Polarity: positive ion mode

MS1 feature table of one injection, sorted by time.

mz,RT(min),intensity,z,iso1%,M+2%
726.621,17.51,8.6e1,-,-,-
457.343,17.51,7.0e1,-,-,-
758.598,17.51,6.4e1,-,-,-
749.524,17.51,6.3e1,-,-,-
760.575,17.51,5.2e1,-,-,-
670.578,17.52,1.4e2,-,-,-
549.485,17.52,1.4e2,-,-,-
674.634,17.52,1.1e2,-,-,-
616.564,17.52,1.1e2,-,-,-
583.469,17.52,1.0e2,-,-,-
559.474,17.52,9.2e1,-,-,-
667.546,17.52,8.9e1,-,-,-
786.641,17.52,6.7e1,-,-,-
612.621,17.52,4.1e1,-,-,-
909.722,17.52,3.7e1,-,-,-
561.469,17.53,1.3e2,-,-,-
700.210,17.53,1.2e2,1,56,-
565.451,17.53,9.0e1,-,-,-
704.690,17.53,6.3e1,-,-,-
420.330,17.53,5.8e1,-,-,-
500.395,17.53,5.7e1,-,-,-
521.464,17.54,1.4e2,-,-,-
689.535,17.54,1.3e2,-,-,-
574.503,17.54,1.3e2,-,-,-
439.387,17.54,1.1e2,-,-,-
635.611,17.54,8.3e1,-,-,-
510.468,17.55,1.4e2,-,-,-
655.552,17.55,1.1e2,-,-,-
726.616,17.55,1.0e2,-,-,-
540.537,17.55,9.5e1,-,-,-
714.589,17.55,8.6e1,-,-,-
674.645,17.55,8.6e1,-,-,-
706.684,17.55,7.6e1,-,-,-
500.402,17.55,5.9e1,-,-,-
801.628,17.55,3.8e1,-,-,-
551.493,17.55,1.4e2,-,-,-
490.402,17.55,9.5e1,-,-,-
512.508,17.55,7.4e1,-,-,-
651.647,17.55,6.7e1,-,-,-
718.718,17.55,4.5e1,-,-,-
112.087,17.55,3.2e1,-,-,-
533.457,17.56,1.3e2,-,-,-
478.414,17.56,1.0e2,-,-,-
511.488,17.56,7.3e1,-,-,-
422.359,17.56,6.4e1,-,-,-
660.482,17.56,5.8e1,-,-,-
523.478,17.57,1.1e2,-,-,-
609.605,17.57,9.1e1,-,-,-
688.665,17.57,7.8e1,-,-,-
368.301,17.57,4.8e1,-,-,-
504.428,17.58,1.3e2,-,-,-
613.516,17.58,1.3e2,-,-,-
644.591,17.58,1.1e2,-,-,-
439.381,17.58,1.1e2,-,-,-
502.412,17.58,8.7e1,-,-,-
411.349,17.58,8.0e1,-,-,-
692.691,17.58,7.5e1,-,-,-
704.677,17.58,7.0e1,-,-,-
737.589,17.58,6.5e1,-,-,-
680.685,17.58,6.0e1,-,-,-
498.499,17.58,4.7e1,-,-,-
523.848,17.58,4.5e1,-,-,-
703.675,17.58,4.2e1,-,-,-
407.329,17.59,1.3e2,-,-,-
596.599,17.59,1.2e2,-,-,-
555.450,17.59,1.1e2,-,-,-
568.470,17.59,9.5e1,-,-,-
665.537,17.59,6.2e1,-,-,-
716.676,17.59,4.8e1,-,-,-
558.464,17.60,1.3e2,-,-,-
627.523,17.60,1.2e2,-,-,-
690.664,17.60,9.6e1,-,-,-
514.420,17.60,9.5e1,-,-,-
488.382,17.60,8.1e1,-,-,-
430.311,17.60,4.8e1,-,-,-
789.585,17.60,4.2e1,-,-,-
105.954,17.61,1.3e2,-,-,-
624.620,17.61,1.1e2,-,-,-
545.464,17.61,1.1e2,-,-,-
313.230,17.61,9.8e1,-,-,-
145.984,17.61,5.8e1,-,-,-
489.330,17.61,1.2e2,-,-,-
639.522,17.61,1.1e2,-,-,-
678.659,17.61,1.1e2,-,-,-
102.089,17.61,9.8e1,-,-,-
733.558,17.61,8.4e1,-,-,-
649.635,17.61,7.1e1,-,-,-
610.181,17.61,5.9e1,-,-,-
359.240,17.61,4.9e1,-,-,-
734.571,17.61,4.7e1,-,-,-
398.347,17.61,3.5e1,-,-,-
554.448,17.62,8.2e1,-,-,-
707.490,17.62,7.8e1,-,-,-
741.610,17.62,6.0e1,-,-,-
555.543,17.62,5.7e1,-,-,-
663.654,17.62,5.5e1,-,-,-
315.177,17.62,3.7e1,-,-,-
663.471,17.63,1.0e2,-,-,-
544.457,17.63,1.0e2,-,-,-
533.356,17.63,9.1e1,-,-,-
678.678,17.63,8.1e1,-,-,-
471.353,17.63,7.1e1,-,-,-
448.375,17.63,6.3e1,-,-,-
677.508,17.63,6.1e1,-,-,-
705.677,17.63,5.1e1,-,-,-
472.366,17.63,4.8e1,-,-,-
443.328,17.64,1.3e2,1,41,-
676.650,17.64,1.1e2,-,-,-
737.568,17.64,7.4e1,-,-,-
751.524,17.64,7.3e1,-,-,-
446.330,17.64,7.2e1,-,-,-
702.675,17.64,7.1e1,-,-,-
791.588,17.64,4.3e1,-,-,-
478.417,17.65,1.2e2,-,-,-
561.495,17.65,1.2e2,-,-,-
638.646,17.65,9.3e1,-,-,-
530.436,17.66,1.1e2,-,-,-
425.367,17.66,1.1e2,-,-,-
711.591,17.66,7.1e1,-,-,-
693.693,17.66,3.6e1,-,-,-
740.638,17.66,8.6e1,-,-,-
371.270,17.66,7.8e1,-,-,-
402.285,17.66,6.0e1,-,-,-
720.714,17.66,4.8e1,-,-,-
791.237,17.67,1.2e2,1,79,-
662.650,17.67,1.1e2,-,-,-
540.537,17.67,9.3e1,-,-,-
760.581,17.67,7.1e1,-,-,-
754.641,17.67,6.8e1,-,-,-
448.362,17.67,6.6e1,-,-,-
680.684,17.67,6.5e1,-,-,-
623.623,17.67,6.5e1,-,-,-
368.296,17.67,5.6e1,-,-,-
694.513,17.67,5.5e1,-,-,-
759.219,17.67,4.7e1,-,-,-
651.654,17.67,4.6e1,-,-,-
512.410,17.68,1.4e2,-,-,-
452.393,17.68,1.3e2,-,-,-
429.306,17.68,1.3e2,-,-,-
635.608,17.68,9.5e1,-,-,-
744.573,17.68,5.9e1,-,-,-
650.635,17.69,1.3e2,-,-,-
439.389,17.69,1.2e2,-,-,-
547.474,17.69,1.2e2,-,-,-
509.466,17.69,1.1e2,-,-,-
671.559,17.69,1.0e2,-,-,-
609.602,17.69,9.5e1,-,-,-
704.546,17.69,7.7e1,-,-,-
359.236,17.69,4.8e1,-,-,-
444.327,17.69,4.4e1,-,-,-
559.469,17.70,1.4e2,-,-,-
619.563,17.70,1.3e2,-,-,-
555.454,17.70,1.3e2,-,-,-
554.548,17.70,1.2e2,-,-,-
613.503,17.70,1.1e2,-,-,-
746.567,17.70,1.0e2,-,-,-
695.579,17.70,8.7e1,-,-,-
691.529,17.70,8.7e1,-,-,-
647.615,17.70,7.2e1,-,-,-
498.490,17.70,6.7e1,-,-,-
647.489,17.70,5.6e1,-,-,-
760.214,17.70,5.5e1,-,-,-
758.578,17.70,5.4e1,-,-,-
195.122,17.70,4.4e1,-,-,-
398.346,17.70,4.0e1,-,-,-
799.640,17.70,3.2e1,-,-,-
630.560,17.71,1.4e2,-,-,-
569.473,17.71,1.3e2,-,-,-
598.504,17.71,1.1e2,-,-,-
655.540,17.71,1.0e2,-,-,-
625.508,17.71,9.9e1,-,-,-
726.626,17.71,9.1e1,-,-,-
652.655,17.71,7.9e1,-,-,-
457.350,17.71,7.8e1,-,-,-
597.602,17.71,6.4e1,-,-,-
458.352,17.71,5.2e1,-,-,-
406.324,17.71,5.1e1,-,-,-
354.279,17.71,4.9e1,-,-,-
514.515,17.71,4.8e1,-,-,-
570.571,17.71,4.8e1,-,-,-
506.441,17.72,1.4e2,-,-,-
648.627,17.72,1.4e2,-,-,-
599.494,17.72,1.3e2,-,-,-
642.549,17.72,1.3e2,-,-,-
650.645,17.72,1.2e2,-,-,-
423.355,17.72,1.2e2,-,-,-
728.608,17.72,1.2e2,-,-,-
530.440,17.72,1.1e2,-,-,-
408.345,17.72,1.0e2,-,-,-
511.489,17.72,9.5e1,-,-,-
450.382,17.72,9.3e1,-,-,-
705.531,17.72,9.3e1,-,-,-
380.325,17.72,7.7e1,-,-,-
448.365,17.72,7.4e1,-,-,-
577.397,17.72,6.8e1,-,-,-
430.321,17.72,5.0e1,-,-,-
684.582,17.72,1.4e2,-,-,-
636.623,17.72,1.4e2,-,-,-
541.442,17.72,1.4e2,-,-,-
424.359,17.72,1.3e2,-,-,-
